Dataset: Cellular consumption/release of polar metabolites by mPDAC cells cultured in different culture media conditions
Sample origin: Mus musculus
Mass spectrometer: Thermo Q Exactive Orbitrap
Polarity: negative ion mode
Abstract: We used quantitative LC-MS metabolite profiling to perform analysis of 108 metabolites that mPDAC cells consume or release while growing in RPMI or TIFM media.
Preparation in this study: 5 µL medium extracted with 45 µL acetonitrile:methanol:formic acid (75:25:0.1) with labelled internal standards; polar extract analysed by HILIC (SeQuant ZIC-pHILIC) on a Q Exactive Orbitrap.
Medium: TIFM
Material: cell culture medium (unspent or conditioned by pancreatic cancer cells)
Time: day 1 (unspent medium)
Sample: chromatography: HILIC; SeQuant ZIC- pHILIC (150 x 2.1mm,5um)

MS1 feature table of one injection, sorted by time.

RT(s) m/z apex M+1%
94 499.153 1.9e4 -
96 129.093 1.9e4 -
97 93.010 2.8e4 -
97 334.964 1.9e4 -
99 137.942 2.1e4 -
100 423.929 2.6e4 -
103 210.933 2.3e4 -
104 123.990 4.5e4 -
104 208.936 3.6e4 -
105 115.005 3.5e4 -
106 91.031 3.8e4 -
106 221.157 3.7e4 -
106 137.968 3.1e4 -
106 80.917 2.9e4 -
106 235.123 2.9e4 -
108 96.978 1.6e5 -
108 875.669 1.4e5 -
108 915.609 8.4e4 -
108 784.643 5.1e4 -
108 134.896 4.3e4 -
108 828.679 3.7e4 -
109 878.689 1.4e5 -
109 824.648 1.3e5 -
109 906.712 1.0e5 -
110 797.638 1.5e5 -
110 826.663 1.4e5 -
110 809.692 1.3e5 -
110 811.708 1.2e5 -
110 241.058 8.1e4 -
110 871.695 7.4e4 -
110 74.208 4.8e4 -
111 856.676 2.3e5 -
111 316.183 1.6e5 -
111 166.042 1.3e5 -
111 297.050 1.2e5 -
111 74.763 9.7e4 -
112 787.662 2.4e5 -
112 223.030 2.0e5 -
112 662.393 1.8e5 -
113 785.646 2.2e5 -
